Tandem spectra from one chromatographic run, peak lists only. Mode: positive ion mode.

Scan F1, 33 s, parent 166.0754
120.0813 | 1000; 149.0612 | 85; 131.0512 | 70; 147.0485 | 33; 120.0538 | 29; 148.0748 | 28; 134.0811 | 25

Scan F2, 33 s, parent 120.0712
117.0361 | 1000; 78.9876 | 692; 93.0754 | 538; 103.0544 | 513

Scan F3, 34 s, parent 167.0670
120.0808 | 1000; 167.0689 | 803; 121.0835 | 352; 84.9609 | 90; 157.0341 | 82; 131.0501 | 79; 85.0643 | 69; 125.0978 | 58; 79.0538 | 49; 105.0594 | 47; 109.0658 | 47; 127.0733 | 47; 137.1073 | 45; 104.0547 | 43; 117.0644 | 43; 150.0662 | 41; 84.0481 | 39; 92.0486 | 39; 143.9972 | 36

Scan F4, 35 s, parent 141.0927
97.0649 | 1000; 141.0924 | 656; 83.0474 | 102; 85.0716 | 89; 88.0234 | 89; 120.0569 | 82; 127.0300 | 77; 130.0379 | 77; 81.9973 | 74; 124.0377 | 71; 97.9840 | 64; 110.0702 | 61; 115.0848 | 61; 113.0809 | 59; 95.0862 | 56; 113.0592 | 56; 111.9613 | 48; 123.0753 | 48

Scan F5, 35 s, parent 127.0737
127.0753 | 1000; 99.0803 | 203; 83.0482 | 191; 109.0638 | 148; 81.0706 | 142; 111.0454 | 85; 121.0354 | 79; 97.0655 | 61

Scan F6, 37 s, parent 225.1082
225.1112 | 1000; 206.0796 | 143; 106.0659 | 89; 166.0951 | 89; 187.0946 | 89; 195.0755 | 84; 217.0562 | 78; 102.0339 | 76; 133.1028 | 76; 134.0590 | 76; 167.1136 | 76; 172.9555 | 76; 218.0613 | 76; 220.0532 | 76; 223.0561 | 73; 164.0881 | 70; 191.0327 | 70; 81.0672 | 65; 130.9923 | 65; 165.0484 | 65; 219.0952 | 65; 160.0738 | 59; 178.1124 | 59; 183.1026 | 59; 154.9459 | 57; 169.1189 | 57; 181.1356 | 57; 165.1022 | 54

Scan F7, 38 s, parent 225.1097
225.1091 | 1000; 127.1130 | 228; 185.0808 | 194; 122.0969 | 185; 203.0613 | 182; 207.1144 | 163; 207.1403 | 148; 207.0857 | 120; 159.9702 | 114; 197.0811 | 108; 206.0809 | 108; 206.1070 | 108; 165.0835 | 98; 178.0459 | 98; 181.0586 | 98; 97.0611 | 95; 139.0303 | 95; 201.0665 | 92; 86.0588 | 89; 159.0466 | 89; 163.0964 | 89; 206.0165 | 89; 186.0764 | 86; 180.0653 | 83; 127.0741 | 80; 148.0639 | 80; 171.1022 | 77; 181.1409 | 77

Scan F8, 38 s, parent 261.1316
261.1315 | 1000; 250.0307 | 104; 239.1056 | 93; 227.0866 | 88; 128.9903 | 82; 171.0131 | 79; 236.0588 | 79; 86.0981 | 77; 141.0430 | 77; 185.0913 | 77; 207.0609 | 71; 201.0516 | 68; 227.1288 | 68; 212.0931 | 66; 123.0896 | 63; 139.0423 | 63; 179.0593 | 60; 192.0020 | 60; 225.1532 | 60; 227.0672 | 60; 233.0627 | 58; 95.0643 | 55; 187.0912 | 55; 124.0782 | 52; 209.1169 | 52; 101.0579 | 49; 151.0730 | 47; 85.0291 | 44

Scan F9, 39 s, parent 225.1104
225.1099 | 1000; 112.0845 | 150; 122.0983 | 137; 206.0830 | 131; 203.0160 | 106; 136.9332 | 103; 139.0557 | 97; 126.0558 | 93; 115.0359 | 90; 153.0496 | 90; 222.8395 | 90; 133.0414 | 84; 90.0647 | 81; 127.0113 | 81; 191.0375 | 78; 113.0597 | 72; 177.0087 | 72; 185.0687 | 72; 143.0528 | 69; 147.0717 | 69; 149.0878 | 69; 207.0945 | 65; 143.1018 | 62; 182.0837 | 62; 154.0474 | 59; 196.0185 | 53; 195.0147 | 50

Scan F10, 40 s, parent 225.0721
225.0739 | 1000; 180.0627 | 222; 207.0935 | 222; 181.1425 | 209; 98.0967 | 176; 171.0998 | 170; 99.0429 | 163; 207.1442 | 163; 138.0593 | 150; 221.0224 | 150; 164.1169 | 144; 191.0284 | 144; 198.0890 | 144; 208.0748 | 144; 132.0840 | 137; 147.0912 | 137; 178.0759 | 137; 163.0269 | 131; 167.0584 | 131; 112.0880 | 124; 168.0751 | 118

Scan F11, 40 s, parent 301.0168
221.0591 | 1000; 186.0912 | 386; 222.0612 | 237; 223.0566 | 230; 185.0818 | 193; 108.0685 | 122; 301.0129 | 120; 219.0415 | 92; 187.0858 | 91; 169.0631 | 84; 299.1458 | 84; 204.0279 | 62; 206.0277 | 61; 86.1021 | 51; 201.0404 | 51; 189.0478 | 46; 205.0587 | 46; 254.0034 | 45; 184.0659 | 44; 170.0243 | 40; 263.1053 | 40; 153.0538 | 39; 222.1143 | 39; 239.1184 | 39; 209.0773 | 38; 256.0923 | 38; 147.0411 | 36; 154.9415 | 36

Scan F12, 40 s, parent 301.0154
221.0586 | 1000; 186.0913 | 337; 185.0821 | 216; 301.0158 | 166; 222.0629 | 157; 204.0312 | 142; 223.0604 | 134; 157.0820 | 68; 219.0426 | 53; 169.0567 | 42; 114.1045 | 36; 108.0701 | 29; 172.9524 | 29; 209.0466 | 29; 103.0347 | 28; 208.0975 | 28; 107.0478 | 27; 203.1353 | 27; 179.0364 | 26; 189.1269 | 25; 292.0903 | 25; 299.1611 | 25; 155.0655 | 24; 171.0712 | 24; 173.0711 | 24; 267.1275 | 24; 107.0622 | 23; 283.1609 | 23

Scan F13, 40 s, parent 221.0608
221.0589 | 1000; 185.0816 | 576; 186.0892 | 476; 125.0596 | 175; 143.0709 | 158; 187.0989 | 132; 121.0662 | 129; 203.0898 | 109; 170.0697 | 95; 149.0543 | 86; 105.0007 | 83; 90.0399 | 77; 155.1053 | 66; 161.0983 | 66; 203.1295 | 66; 184.1154 | 57; 202.0688 | 57; 127.0795 | 54; 145.0337 | 54; 167.0660 | 54

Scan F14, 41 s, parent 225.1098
225.1092 | 1000; 206.0762 | 158; 203.0312 | 96; 111.0453 | 64; 113.9694 | 64; 149.0619 | 60; 188.0670 | 57; 156.9649 | 55; 178.0682 | 55; 208.0647 | 55; 179.0886 | 53; 187.0872 | 53; 209.0872 | 53; 209.1590 | 50; 220.0502 | 50; 132.0829 | 48; 139.1244 | 48; 148.1009 | 48; 99.0438 | 46; 111.0797 | 46; 153.0401 | 46; 190.0546 | 46; 161.0477 | 43; 165.0174 | 43; 166.0922 | 43; 168.0661 | 43; 181.0989 | 43; 207.9837 | 41

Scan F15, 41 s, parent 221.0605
186.0898 | 1000; 185.0797 | 976; 187.0974 | 351; 176.1369 | 182; 219.0608 | 182; 142.0983 | 170; 195.0170 | 164; 154.9398 | 158; 204.0830 | 158; 97.0630 | 151; 170.0641 | 151; 175.1110 | 145; 196.9101 | 145; 203.0876 | 133; 204.0523 | 127; 184.1422 | 121; 127.0762 | 109; 124.0432 | 103; 167.0708 | 97

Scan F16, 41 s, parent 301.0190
221.0583 | 1000; 185.0830 | 495; 186.0915 | 457; 223.0560 | 280; 222.0644 | 185; 204.0320 | 130; 301.0213 | 103; 159.0769 | 94; 256.0505 | 58; 169.0618 | 55; 166.0583 | 54; 155.0631 | 52; 219.0433 | 48; 157.0700 | 46; 167.0738 | 42; 184.0647 | 40; 299.1450 | 40; 200.0851 | 37; 174.9341 | 35; 187.0892 | 35; 213.9822 | 35; 271.0661 | 34; 108.0675 | 33; 175.1462 | 33; 158.0751 | 31; 247.1227 | 30; 140.0827 | 29; 175.0320 | 29

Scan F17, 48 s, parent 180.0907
171.0854 | 1000; 180.0900 | 632; 135.0634 | 166; 107.0828 | 98; 144.0610 | 96; 159.0298 | 86; 145.0709 | 78; 170.0148 | 70; 170.0774 | 65; 109.0395 | 59; 162.0790 | 57; 93.0717 | 55; 142.0735 | 55; 145.0328 | 55; 118.0457 | 51; 173.0241 | 51; 82.0747 | 49; 85.0301 | 47; 147.0387 | 45; 161.0710 | 45; 121.9515 | 39; 162.0556 | 39; 143.1053 | 37; 177.0493 | 37

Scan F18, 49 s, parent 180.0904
171.0858 | 1000; 180.0914 | 481; 162.0847 | 156; 125.0946 | 89; 127.0489 | 84; 99.0386 | 69; 161.0061 | 66; 97.0212 | 65; 143.1051 | 60; 144.1091 | 56; 161.0934 | 55; 168.0740 | 52; 159.0727 | 50; 118.0447 | 45; 172.0847 | 45; 140.0401 | 42; 177.0470 | 42; 151.0709 | 40; 167.0655 | 40; 97.1024 | 39; 141.0197 | 35; 148.0555 | 35; 163.0401 | 35; 174.0742 | 35; 169.0672 | 34; 135.0847 | 31; 155.0314 | 31; 135.0387 | 29

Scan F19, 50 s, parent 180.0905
180.0893 | 1000; 171.0856 | 833; 127.0518 | 189; 143.1058 | 85; 173.0486 | 75; 118.0477 | 67; 144.0624 | 63; 162.0795 | 60; 141.0219 | 54; 177.0462 | 54; 159.0494 | 52; 168.0721 | 50; 98.9745 | 46; 162.0388 | 46; 170.0980 | 46; 101.0914 | 44; 151.0176 | 44; 125.0968 | 42; 147.0306 | 42; 117.9462 | 41; 162.0566 | 41; 168.8085 | 41; 176.0715 | 37; 174.9122 | 36; 81.0328 | 34; 127.1407 | 34; 133.1015 | 34; 144.9809 | 33

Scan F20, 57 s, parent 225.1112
225.1082 | 1000; 212.0930 | 133; 217.0757 | 115; 151.0788 | 93; 175.0365 | 88; 223.0647 | 88; 95.0843 | 85; 192.0252 | 85; 143.0622 | 69; 125.1023 | 67; 156.9810 | 67; 203.0595 | 67; 220.0149 | 67; 169.0850 | 64; 131.0554 | 61; 145.0490 | 59; 84.0462 | 56; 170.0779 | 56; 209.1141 | 56; 116.9527 | 51; 191.1431 | 45; 207.1075 | 45; 157.0856 | 43

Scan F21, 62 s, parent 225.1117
225.1089 | 1000; 133.0479 | 48; 145.0922 | 48; 165.1265 | 44; 181.1274 | 42; 188.0787 | 41; 206.1282 | 41; 122.0715 | 39; 178.0715 | 39; 125.0561 | 38; 126.0594 | 38; 167.1084 | 35; 178.0428 | 35; 97.0650 | 33; 137.1005 | 33; 133.0999 | 32; 147.1195 | 32; 97.9881 | 31; 127.0763 | 29; 136.9292 | 29; 84.9581 | 26; 163.9861 | 26; 207.1012 | 23; 209.1000 | 23

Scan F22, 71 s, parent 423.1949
223.0956 | 1000; 225.1085 | 861; 224.0993 | 227; 123.0415 | 112; 197.0935 | 83; 181.0543 | 76; 196.1401 | 76; 367.0742 | 76; 139.0379 | 74; 265.1174 | 74; 326.3344 | 72; 157.0892 | 70; 225.0676 | 67; 227.0317 | 67; 241.0957 | 67; 267.1318 | 67; 125.0661 | 65; 316.1141 | 65; 163.9770 | 58; 300.9381 | 58; 265.1422 | 56; 303.0738 | 56; 205.0769 | 54; 222.0876 | 54; 421.1789 | 54; 165.0570 | 52; 221.0761 | 52; 302.1409 | 52

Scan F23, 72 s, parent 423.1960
225.1135 | 1000; 223.0941 | 850; 224.0958 | 179; 265.1371 | 112; 226.1147 | 111; 205.0856 | 96; 207.0983 | 77; 227.0871 | 67; 229.0352 | 60; 298.0107 | 54; 325.0989 | 54; 251.1290 | 52; 265.0603 | 50; 291.1021 | 46; 331.2203 | 46; 239.0929 | 44; 153.9908 | 42; 287.0591 | 42; 409.0864 | 42; 261.0608 | 41; 220.0654 | 39; 240.0621 | 39; 263.0891 | 39; 298.1196 | 37; 255.1201 | 36; 267.1084 | 36; 208.9614 | 34; 259.0168 | 34

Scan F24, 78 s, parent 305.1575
305.1596 | 1000; 271.1468 | 169; 242.1016 | 101; 137.0745 | 96; 136.9402 | 90; 288.1320 | 90; 107.0603 | 87; 116.0662 | 85; 149.9618 | 85; 97.0309 | 79; 225.1106 | 76; 287.1633 | 76; 156.0115 | 73; 220.0360 | 70; 224.9785 | 70; 229.1039 | 68; 239.0556 | 68; 260.0739 | 68; 303.1193 | 65; 225.0420 | 59; 234.0755 | 59; 263.0809 | 59; 127.0647 | 56; 127.1487 | 56; 152.0470 | 56; 251.0832 | 56; 162.1323 | 51; 226.8666 | 45

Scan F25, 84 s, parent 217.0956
183.1025 | 1000; 165.0926 | 215; 201.1195 | 199; 144.0819 | 186; 81.0713 | 120; 99.0447 | 120; 181.0883 | 120; 137.0954 | 113; 184.1089 | 102; 214.0791 | 99; 127.0757 | 92; 155.0309 | 89; 211.0268 | 86; 100.0478 | 73; 121.1025 | 73; 160.0390 | 73; 196.0752 | 73; 198.1172 | 73; 158.0375 | 71; 215.0214 | 71; 113.0628 | 65; 191.0200 | 65; 134.1049 | 63; 111.0798 | 60; 81.0346 | 58; 95.0458 | 58; 190.0451 | 58; 199.1304 | 58

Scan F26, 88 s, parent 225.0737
99.0481 | 1000; 141.0351 | 968; 167.0708 | 935; 199.0754 | 903; 120.0791 | 871; 161.0649 | 871; 189.1299 | 871; 179.9194 | 839; 160.0566 | 774; 169.0499 | 774; 121.0996 | 742; 196.0623 | 742; 223.0932 | 742; 119.0855 | 710; 149.0569 | 677; 165.0535 | 677; 150.9891 | 613; 205.0360 | 581; 219.0369 | 581; 95.0485 | 548; 143.0806 | 548; 197.1072 | 548; 206.1255 | 516

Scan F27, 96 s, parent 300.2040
283.1744 | 1000; 89.0603 | 440; 177.1133 | 190; 284.1820 | 167; 283.1252 | 154; 281.1414 | 142; 137.0630 | 92; 133.0813 | 89; 87.0388 | 78; 165.0929 | 78; 185.0858 | 78; 196.0706 | 78; 240.1514 | 71; 259.0579 | 71; 273.0280 | 71; 206.0690 | 69; 246.0860 | 62; 211.0743 | 60; 224.0113 | 60; 185.9478 | 57; 163.1163 | 53; 253.0686 | 53; 151.0523 | 50; 266.1577 | 50; 183.0997 | 48; 192.0027 | 48; 207.0188 | 48; 221.0769 | 48

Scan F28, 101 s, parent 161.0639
161.0640 | 1000; 143.0639 | 127; 83.0140 | 98; 138.0479 | 84; 81.0707 | 78; 151.0056 | 69; 98.0698 | 66; 129.0405 | 66; 121.0666 | 64; 125.0976 | 64; 131.9740 | 64

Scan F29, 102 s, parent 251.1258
251.1277 | 1000; 205.0637 | 92; 191.0611 | 90; 84.9574 | 74; 195.0785 | 62; 83.0225 | 58; 219.0551 | 58; 142.0631 | 54; 123.0854 | 52; 151.0953 | 50; 173.0384 | 48; 178.0487 | 48; 231.0695 | 48; 241.0357 | 48; 221.0967 | 46; 218.0818 | 44; 226.9846 | 44; 235.0458 | 44; 95.0419 | 42; 125.0582 | 42; 193.0024 | 42; 197.1211 | 40; 206.0845 | 40; 215.1081 | 40; 227.0289 | 38; 207.0140 | 36; 246.9265 | 36

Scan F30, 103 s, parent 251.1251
251.1262 | 1000; 84.0823 | 44; 167.0658 | 37; 81.0726 | 35; 160.0649 | 33; 168.0595 | 33; 197.0737 | 33; 240.0487 | 33; 216.1504 | 31; 89.0584 | 28; 119.0856 | 28; 155.1425 | 28; 186.0716 | 28; 235.0585 | 28; 136.0645 | 27; 175.1178 | 27; 93.0426 | 26; 127.0290 | 26; 167.0159 | 26; 191.1377 | 26; 86.0945 | 24; 118.0724 | 24; 221.0762 | 24; 123.0822 | 23; 232.0594 | 22; 242.1102 | 22

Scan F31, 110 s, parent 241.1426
241.1399 | 1000; 207.1033 | 111; 181.0538 | 98; 223.1557 | 86; 109.0650 | 83; 225.1075 | 78; 178.0615 | 76; 204.1162 | 76; 221.0812 | 73; 223.0957 | 71; 199.1075 | 68; 168.0699 | 65; 174.0505 | 63; 226.1511 | 63; 235.0285 | 63; 239.1222 | 63; 149.1018 | 60; 161.0112 | 58; 139.0723 | 55; 209.0513 | 55; 95.0811 | 53; 175.0228 | 53; 223.1167 | 53; 225.1449 | 53; 154.9839 | 50; 167.0979 | 50; 165.0972 | 45; 181.0888 | 40

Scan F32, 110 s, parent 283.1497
283.1528 | 1000; 107.0723 | 145; 193.0858 | 114; 265.1428 | 114; 217.0749 | 111; 162.0655 | 108; 257.0667 | 108; 221.0716 | 105; 152.0735 | 97; 120.0412 | 94; 99.0434 | 88; 273.0674 | 83; 103.0384 | 77; 187.0457 | 77; 195.0318 | 77; 266.0996 | 71; 121.0612 | 68; 84.9577 | 66; 137.0608 | 66; 176.0686 | 66; 178.0278 | 66; 193.0681 | 66; 157.0304 | 63; 191.0272 | 63; 263.0911 | 63; 281.1377 | 63; 89.0590 | 60; 206.1233 | 60

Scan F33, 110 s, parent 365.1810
347.1613 | 1000; 209.0783 | 400; 246.0845 | 304; 169.1378 | 296; 345.0975 | 289; 348.1573 | 282; 187.0762 | 215; 117.0700 | 207; 185.0844 | 200; 264.2817 | 200; 192.0393 | 193; 286.0865 | 193; 285.1003 | 185; 173.1101 | 178; 211.0697 | 170; 281.0862 | 170; 295.1726 | 170; 165.0204 | 163; 172.1001 | 163; 232.1220 | 163; 159.0727 | 156; 243.0225 | 156; 309.0782 | 156; 115.0399 | 148; 221.0552 | 148; 291.0022 | 148; 349.1985 | 148; 363.2875 | 148

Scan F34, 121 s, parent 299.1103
268.0701 | 1000; 259.0658 | 370; 209.0797 | 260; 277.0753 | 254; 297.1363 | 212; 194.0568 | 106; 235.0918 | 106; 223.0537 | 101; 283.0731 | 96; 153.0538 | 93; 158.0560 | 91; 232.0532 | 91; 233.0405 | 91; 229.0060 | 88; 251.0958 | 88; 133.0480 | 86; 253.1093 | 86; 255.0930 | 83; 109.0633 | 81; 182.0521 | 81; 217.1601 | 78; 171.1030 | 76; 195.0627 | 76; 281.1035 | 76; 137.0514 | 73; 170.0548 | 73; 189.0528 | 73; 260.0749 | 71

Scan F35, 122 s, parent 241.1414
241.1419 | 1000; 167.1064 | 117; 225.1569 | 114; 219.0424 | 79; 223.1707 | 79; 86.0967 | 77; 127.0746 | 77; 110.1050 | 72; 161.0462 | 72; 204.1520 | 72; 99.0480 | 67; 134.0975 | 67; 179.0696 | 60; 183.1006 | 60; 122.0669 | 57; 205.1222 | 57; 208.1246 | 57; 207.0641 | 55; 148.0774 | 52; 149.0954 | 52; 166.0787 | 52; 181.1042 | 50; 189.0700 | 50; 207.1393 | 50; 223.0617 | 42; 163.0840 | 40; 223.1353 | 40

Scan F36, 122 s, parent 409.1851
409.1845 | 1000; 365.1490 | 167; 189.1303 | 84; 203.0589 | 83; 233.0779 | 81; 184.0778 | 77; 225.0991 | 72; 366.1474 | 63; 149.0628 | 59; 211.0944 | 57; 306.1021 | 56; 345.1112 | 54; 277.1160 | 52; 281.0829 | 52; 311.0793 | 52; 109.0298 | 50; 201.1459 | 50; 209.0795 | 50; 275.0872 | 48; 341.0609 | 48; 219.1631 | 47; 243.1557 | 47; 297.1543 | 47; 261.1545 | 45; 321.1170 | 45; 338.1008 | 45; 145.0845 | 43; 148.1200 | 43

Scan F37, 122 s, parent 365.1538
363.1655 | 1000; 305.1559 | 277; 347.1640 | 251; 167.0762 | 145; 363.1324 | 127; 161.0085 | 97; 173.0975 | 91; 246.0969 | 91; 311.1011 | 89; 169.1025 | 83; 241.1566 | 83; 260.1603 | 77; 334.0924 | 77; 207.0600 | 74; 311.1322 | 71; 153.0896 | 68; 147.0781 | 65; 178.1232 | 65; 249.1076 | 65; 286.1063 | 65; 307.2320 | 65; 328.0904 | 65; 291.0725 | 62; 243.0595 | 59; 111.1162 | 56; 179.0838 | 56; 225.0571 | 56; 239.0751 | 56

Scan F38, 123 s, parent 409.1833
409.1848 | 1000; 365.1478 | 237; 241.1402 | 86; 223.0955 | 73; 391.1811 | 67; 276.1576 | 61; 239.1286 | 59; 292.1376 | 58; 195.0965 | 53; 162.0233 | 51; 211.0939 | 51; 251.1264 | 51; 319.0673 | 51; 207.0524 | 50; 207.0993 | 48; 228.1226 | 48; 253.0761 | 48; 120.0479 | 45; 323.1093 | 45; 238.1196 | 44; 274.1100 | 44; 149.0552 | 42; 167.0765 | 42; 333.1297 | 42; 273.0455 | 41; 237.1113 | 39; 277.0953 | 39; 277.1306 | 39

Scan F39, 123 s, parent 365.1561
363.1622 | 1000; 347.1748 | 182; 305.1601 | 117; 277.0858 | 110; 193.0605 | 108; 299.0976 | 92; 363.2671 | 83; 183.1190 | 71; 187.0747 | 71; 160.0717 | 64; 242.1249 | 64; 167.0725 | 60; 109.0664 | 57; 163.0211 | 57; 188.0683 | 57; 247.0685 | 57; 261.0972 | 57; 97.0310 | 55; 189.0699 | 55; 209.1615 | 55; 219.0560 | 55; 253.0915 | 55; 117.0701 | 53; 264.1212 | 53; 193.0923 | 51; 205.0857 | 51; 220.0992 | 51; 317.0948 | 51

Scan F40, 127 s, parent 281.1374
281.1339 | 1000; 265.1395 | 212; 223.1330 | 83; 201.0950 | 78; 121.0817 | 74; 137.0611 | 67; 194.0762 | 67; 151.0800 | 62; 219.1537 | 62; 75.0413 | 56; 204.0918 | 54; 222.0199 | 54; 275.1107 | 54; 177.0458 | 51; 119.0877 | 47; 225.0397 | 47; 279.1232 | 47; 123.0797 | 45; 218.1634 | 45; 111.0779 | 42; 159.0830 | 42; 179.0397 | 42; 211.0844 | 42; 237.1353 | 42; 269.0710 | 42; 272.1092 | 42; 124.0423 | 40; 161.1001 | 40

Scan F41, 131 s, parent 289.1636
289.1647 | 1000; 151.1147 | 127; 226.0651 | 79; 253.1380 | 79; 225.0600 | 73; 146.0465 | 71; 169.0886 | 62; 156.0700 | 60; 183.1333 | 60; 236.0991 | 60; 149.1413 | 58; 181.0638 | 56; 185.0481 | 56; 155.0686 | 54; 261.1100 | 54; 156.1017 | 52; 256.0647 | 52; 99.0411 | 49; 263.1221 | 49; 176.9998 | 47; 265.8923 | 47; 143.0591 | 45; 148.1217 | 45; 199.0786 | 45; 139.0712 | 43; 167.1101 | 43; 273.1710 | 41; 209.0026 | 39

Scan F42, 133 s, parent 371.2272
371.2292 | 1000; 133.0862 | 861; 89.0604 | 841; 177.1120 | 677; 221.1409 | 184; 369.1842 | 150; 107.0735 | 121; 327.2060 | 109; 283.1713 | 98; 87.0452 | 95; 134.0925 | 91; 178.1128 | 91; 217.0898 | 88; 369.3083 | 66; 369.1316 | 61; 195.0818 | 59; 155.0865 | 57; 230.9549 | 57; 249.1353 | 57; 309.1960 | 57; 92.0775 | 54; 217.0162 | 54; 207.1065 | 52; 369.2221 | 52; 149.0208 | 50; 195.1243 | 50; 273.1627 | 48; 353.1584 | 48

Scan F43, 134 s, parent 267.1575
267.1563 | 1000; 233.1146 | 124; 190.0585 | 91; 227.0964 | 87; 147.0784 | 75; 186.0571 | 73; 248.0562 | 67; 101.0630 | 65; 127.0725 | 61; 135.1019 | 57; 151.1103 | 57; 173.0590 | 53; 254.1013 | 53; 215.1030 | 51; 95.0829 | 47; 133.0764 | 47; 141.0898 | 47; 132.0877 | 45; 145.0498 | 45; 158.1025 | 45; 164.1144 | 45; 165.0193 | 45; 167.0700 | 43; 124.0796 | 41; 146.0351 | 41; 156.9826 | 41; 181.1214 | 41; 214.1212 | 41

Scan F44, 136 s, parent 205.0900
205.0906 | 1000; 149.0956 | 186; 139.0470 | 98; 147.0825 | 88; 149.0770 | 72; 119.0338 | 70; 179.1236 | 70; 187.0955 | 65; 148.0562 | 51; 161.0152 | 51; 165.0062 | 51; 189.0833 | 51; 85.0656 | 49; 109.0700 | 49; 187.0762 | 47; 195.1109 | 42; 183.0817 | 40; 116.0559 | 37

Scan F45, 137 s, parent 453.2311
453.2293 | 1000; 435.2189 | 260; 436.2256 | 92; 451.2190 | 79; 271.0887 | 57; 267.1239 | 46; 281.1431 | 46; 254.1516 | 45; 297.1312 | 45; 225.0986 | 38; 451.1775 | 37; 357.0981 | 36; 279.1248 | 35; 437.2224 | 35; 391.1243 | 33; 325.1044 | 32; 195.0664 | 31; 374.1608 | 31; 300.1104 | 30; 217.0747 | 29; 277.0961 | 29; 226.0986 | 28; 243.0997 | 28; 197.0120 | 27; 251.0788 | 26; 433.2264 | 26; 121.0667 | 26; 216.0863 | 25

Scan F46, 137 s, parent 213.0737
213.0738 | 1000; 149.0959 | 137; 111.0430 | 114; 195.1424 | 111; 181.0284 | 101; 189.0764 | 98; 197.1135 | 94; 131.0876 | 91; 145.1030 | 88; 158.0682 | 88; 149.0632 | 81; 203.0894 | 81; 139.0738 | 75; 151.0731 | 75; 177.0896 | 75; 193.0547 | 75; 194.1086 | 75; 127.0678 | 72; 96.0879 | 68; 119.0867 | 68; 133.0998 | 65; 135.0823 | 65; 141.0866 | 65; 207.0860 | 65; 155.1076 | 62; 194.0874 | 62; 201.0993 | 62; 125.9886 | 59

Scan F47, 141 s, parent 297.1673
297.1668 | 1000; 191.1064 | 87; 295.1419 | 62; 165.0719 | 59; 155.0709 | 57; 207.0986 | 55; 139.0828 | 54; 245.1143 | 50; 212.0864 | 48; 295.1102 | 48; 101.0641 | 45; 281.1500 | 45; 279.1027 | 44; 168.1803 | 42; 175.1487 | 42; 145.0663 | 40; 227.1078 | 39; 247.0961 | 39; 150.0611 | 38; 183.0616 | 38; 206.0849 | 34; 292.0398 | 34; 172.0608 | 33; 263.1170 | 33; 149.0518 | 32; 193.1381 | 32; 272.0819 | 32; 131.0521 | 30

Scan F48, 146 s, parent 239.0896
239.0912 | 1000; 223.1622 | 174; 222.1716 | 167; 135.1155 | 148; 221.1542 | 135; 99.0467 | 132; 87.0399 | 116; 189.0045 | 113; 129.0905 | 106; 181.0713 | 106; 221.1135 | 106; 110.0343 | 103; 165.0499 | 96; 203.0674 | 96; 168.0703 | 93; 215.0524 | 87; 111.0705 | 84; 177.1252 | 80; 211.0940 | 80; 197.0720 | 77; 111.0421 | 74; 153.0819 | 74; 191.0345 | 74; 162.0973 | 71; 151.0386 | 68; 179.1073 | 68; 161.0948 | 64; 166.1243 | 64

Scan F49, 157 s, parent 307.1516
307.1532 | 1000; 305.1449 | 115; 193.0823 | 86; 130.0510 | 74; 197.0715 | 71; 181.0578 | 69; 208.0471 | 67; 206.0934 | 62; 135.0811 | 60; 264.1199 | 60; 85.0267 | 56; 145.0153 | 56; 123.1185 | 55; 235.1300 | 55; 303.1183 | 55; 153.1222 | 51; 183.8608 | 51; 207.0590 | 51; 167.0399 | 49; 202.1198 | 49; 245.1211 | 49; 289.1564 | 49; 266.0781 | 48; 269.2113 | 48; 137.0597 | 46; 174.0702 | 46; 226.0870 | 46; 127.0383 | 44

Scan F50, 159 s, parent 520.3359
133.0842 | 1000; 89.0601 | 979; 520.3303 | 925; 503.3031 | 812; 177.1132 | 389; 103.0405 | 353; 504.3088 | 326; 265.1413 | 228; 281.1402 | 228; 124.0381 | 210; 283.1509 | 207; 221.1452 | 198; 263.1244 | 195; 297.1139 | 177; 219.1008 | 174; 277.1397 | 174; 221.1138 | 144; 380.1670 | 126; 157.0912 | 123; 335.1479 | 123; 414.1172 | 123; 151.0346 | 117; 175.0692 | 114; 253.1986 | 114; 271.0830 | 114; 266.1445 | 108; 473.2228 | 105; 230.0884 | 102

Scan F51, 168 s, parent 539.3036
539.3040 | 1000; 267.1564 | 183; 293.1342 | 65; 181.0473 | 50; 537.2602 | 38; 295.1547 | 37; 268.1565 | 35; 137.0594 | 31; 345.1697 | 22; 199.0607 | 21; 327.1520 | 19; 283.1498 | 18; 211.1058 | 16; 247.0825 | 15; 291.1215 | 14; 284.1324 | 14; 537.2993 | 14; 419.1881 | 13; 423.2326 | 13; 164.0833 | 13; 294.1421 | 13; 189.0882 | 12; 295.1296 | 12; 138.1030 | 12; 165.0916 | 12; 133.0628 | 12; 165.1069 | 11; 174.0665 | 11
